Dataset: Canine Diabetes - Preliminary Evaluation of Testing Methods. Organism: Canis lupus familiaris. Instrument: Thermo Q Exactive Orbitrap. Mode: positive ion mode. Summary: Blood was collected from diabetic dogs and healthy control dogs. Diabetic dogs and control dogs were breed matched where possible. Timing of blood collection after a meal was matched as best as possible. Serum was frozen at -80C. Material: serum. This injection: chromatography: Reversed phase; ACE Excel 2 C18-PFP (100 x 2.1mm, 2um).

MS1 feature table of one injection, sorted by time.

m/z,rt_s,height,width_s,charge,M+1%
89.507,951,5.5e5,4,-,-
111.051,951,3.4e5,2,-,-
70.991,951,2.3e5,2,-,-
89.507,951,4.6e5,1,-,-
92.503,951,3.2e5,3,-,-
70.991,953,2.0e5,2,-,-
114.016,953,1.1e6,205,-,-
91.008,953,4.1e5,6,-,-
103.086,953,2.9e5,1,-,-
81.520,953,2.4e5,3,-,-
113.070,953,2.0e5,2,-,-
110.023,953,2.7e5,7,-,-
89.507,954,4.5e5,2,-,-
92.503,954,3.2e5,1,-,-
89.008,955,4.2e5,1,-,-
352.177,955,1.8e5,3,1,20
814.626,956,4.0e5,102,-,-
91.008,956,3.7e5,3,-,-
81.520,956,2.1e5,2,-,-
70.991,957,1.9e5,3,-,-
85.076,957,8.0e5,1,-,-
89.507,957,5.0e5,3,-,-
70.991,957,1.7e5,1,-,-
305.247,958,1.2e6,3,-,-
128.118,958,2.0e5,2,-,-
85.076,958,7.7e5,1,1,5
89.008,958,4.7e5,4,-,-
91.008,958,3.8e5,1,-,-
361.166,958,5.0e5,3,1,23
113.070,958,3.2e5,2,-,-
91.502,958,1.9e5,55,-,-
92.503,959,3.5e5,10,-,-
306.250,959,2.4e5,3,-,-
70.991,959,2.1e5,1,-,-
81.520,959,2.2e5,2,-,-
256.263,960,1.1e6,3,1,19
70.991,960,2.1e5,1,-,-
123.079,960,2.1e5,1,-,-
128.118,960,4.2e5,2,-,-
140.082,960,3.5e5,1,-,-
113.070,960,8.3e5,1,-,-
81.045,960,3.8e5,1,-,-
126.102,960,3.1e5,2,-,-
110.023,960,2.6e5,8,-,-
128.082,960,1.7e5,1,-,-
89.507,961,5.6e5,4,-,-
99.055,961,5.0e5,1,-,-
103.086,961,4.6e5,1,-,-
89.008,961,4.3e5,2,-,-
81.520,961,2.4e5,2,-,-
87.092,961,2.3e5,1,-,-
118.028,961,3.1e5,141,-,-
315.252,961,6.4e5,3,1,19
337.234,961,2.1e5,3,1,22
128.118,962,4.6e5,2,-,-
89.008,962,4.5e5,1,-,-
126.102,962,3.3e5,3,-,-
128.082,962,1.8e5,3,-,-
140.082,962,2.0e5,2,-,-
113.070,962,5.5e5,1,-,-
426.356,962,4.5e5,6,-,-
103.086,962,4.0e5,2,-,-
87.055,962,2.2e5,2,-,-
110.071,962,7.3e5,2,-,-
70.991,962,2.4e5,4,-,-
112.086,962,1.7e5,2,-,-
269.225,963,2.2e5,3,-,-
89.507,964,4.8e5,2,-,-
91.008,964,4.0e5,6,-,-
255.645,964,2.6e5,3,2,29
87.092,964,2.9e5,1,-,-
74.060,964,3.0e5,12,-,-
81.520,964,2.3e5,4,-,-
160.982,964,1.7e5,101,-,-
389.267,965,1.6e5,3,-,-
110.989,966,3.2e5,2,-,-
452.239,966,2.6e5,79,1,31
128.118,967,2.9e5,2,-,-
103.086,967,3.6e5,2,-,-
92.503,967,3.3e5,2,-,-
81.520,967,2.1e5,2,-,-
91.008,967,4.3e5,6,-,-
140.082,968,2.4e5,2,-,-
126.102,968,3.0e5,2,-,-
127.111,968,5.3e5,3,-,-
110.989,968,3.5e5,8,-,-
89.507,968,5.0e5,6,-,-
427.244,968,1.9e5,3,1,27
111.142,968,1.6e5,3,-,-
119.025,968,1.6e5,54,-,-
100.510,969,9.3e5,194,-,-
92.503,969,3.4e5,2,-,-
89.008,969,4.6e5,7,-,-
70.991,969,2.0e5,4,-,-
128.118,970,2.5e5,1,-,-
81.520,970,2.4e5,3,-,-
92.006,970,1.7e5,6,-,-
89.507,970,4.8e5,1,-,-
110.071,971,1.0e6,1,-,-
113.070,971,7.4e5,1,-,-
89.507,971,5.0e5,2,-,-
140.082,971,3.9e5,1,-,-
128.118,971,3.2e5,1,-,-
122.071,971,3.2e5,1,-,-
126.102,971,3.1e5,1,-,-
128.082,971,1.9e5,1,-,-
123.079,971,1.7e5,1,-,-
112.086,971,1.7e5,2,-,-
103.086,972,3.2e5,1,-,-
87.092,972,2.2e5,1,-,-
90.977,972,1.7e5,75,-,-
89.507,973,4.6e5,1,-,-
89.008,973,3.9e5,1,-,-
70.991,973,2.3e5,2,-,-
832.581,973,4.8e5,22,-,-
337.166,973,7.0e5,3,1,23
91.008,973,3.8e5,3,-,-
856.581,973,1.8e5,19,1,60
113.070,974,4.9e5,2,-,-
103.086,974,2.8e5,1,-,-
128.118,974,2.6e5,2,-,-
339.161,974,2.5e5,3,-,-
140.082,974,1.7e5,2,-,-
281.247,974,1.7e5,3,-,-
809.585,974,3.0e5,28,-,-
833.584,974,2.4e5,24,-,-
81.520,974,2.0e5,2,-,-
89.008,975,4.1e5,2,-,-
110.023,975,2.5e5,10,-,-
74.060,976,2.9e5,24,-,-
85.076,976,1.3e6,1,1,5
91.008,976,4.0e5,2,-,-
103.086,976,2.8e5,2,-,-
89.008,977,3.9e5,2,-,-
282.278,977,5.3e5,6,1,21
808.581,978,6.2e5,52,-,-
89.507,978,4.7e5,5,-,-
81.520,978,2.4e5,6,-,-
113.070,978,6.0e5,2,-,-
128.118,978,4.3e5,1,-,-
140.082,978,2.3e5,2,-,-
85.076,978,1.3e6,1,-,-
103.086,978,2.5e5,1,-,-
70.991,979,2.1e5,2,-,-
89.008,979,4.2e5,5,-,-
92.503,980,3.4e5,14,-,-
87.092,980,1.8e5,1,-,-
269.225,981,1.0e6,3,1,23
423.250,981,3.0e5,9,-,-
70.991,981,2.0e5,3,-,-
91.008,982,3.3e5,1,-,-
89.507,983,4.7e5,4,-,-
91.008,983,4.0e5,4,-,-
89.008,984,3.7e5,2,-,-
85.076,984,1.3e6,1,-,-
92.503,984,3.1e5,2,-,-
140.082,984,2.8e5,1,-,-
113.070,985,3.9e5,1,-,-
89.008,985,3.5e5,1,-,-
81.520,985,2.6e5,4,-,-
110.989,986,3.1e5,8,-,-
110.071,987,6.5e5,4,-,-
113.070,987,5.3e5,1,1,6
126.102,987,4.1e5,1,-,-
128.118,987,4.0e5,2,-,-
103.086,987,2.9e5,1,-,-
81.045,987,2.8e5,3,-,-
122.071,987,2.4e5,4,-,-
140.082,987,2.0e5,3,-,-
128.082,987,1.6e5,1,-,-
89.008,988,4.2e5,2,-,-
87.092,988,1.6e5,2,-,-
91.008,988,3.6e5,3,-,-
110.023,989,2.3e5,16,-,-
81.520,989,1.9e5,3,-,-
89.008,989,3.9e5,5,-,-
89.507,990,4.3e5,3,-,-
140.082,990,2.8e5,2,-,-
70.991,990,2.2e5,7,-,-
92.503,991,3.5e5,1,-,-
113.070,991,6.4e5,1,-,-
91.008,991,3.9e5,1,-,-
126.102,991,2.5e5,2,-,-
87.092,991,2.2e5,1,-,-
112.086,991,1.7e5,2,-,-
89.507,991,4.6e5,1,-,-
92.503,991,3.2e5,2,-,-
81.520,992,2.4e5,2,-,-
91.008,993,4.1e5,3,-,-
85.076,993,3.5e5,1,-,-
89.506,993,4.3e5,1,-,-
70.991,993,1.9e5,2,-,-
92.503,993,3.1e5,2,-,-
113.070,994,4.4e5,1,-,-
85.076,994,3.3e5,1,-,-
128.118,994,3.0e5,1,-,-
140.082,994,2.0e5,1,-,-
81.520,994,2.3e5,2,-,-
74.060,994,2.6e5,1,-,-
89.507,995,4.7e5,2,-,-
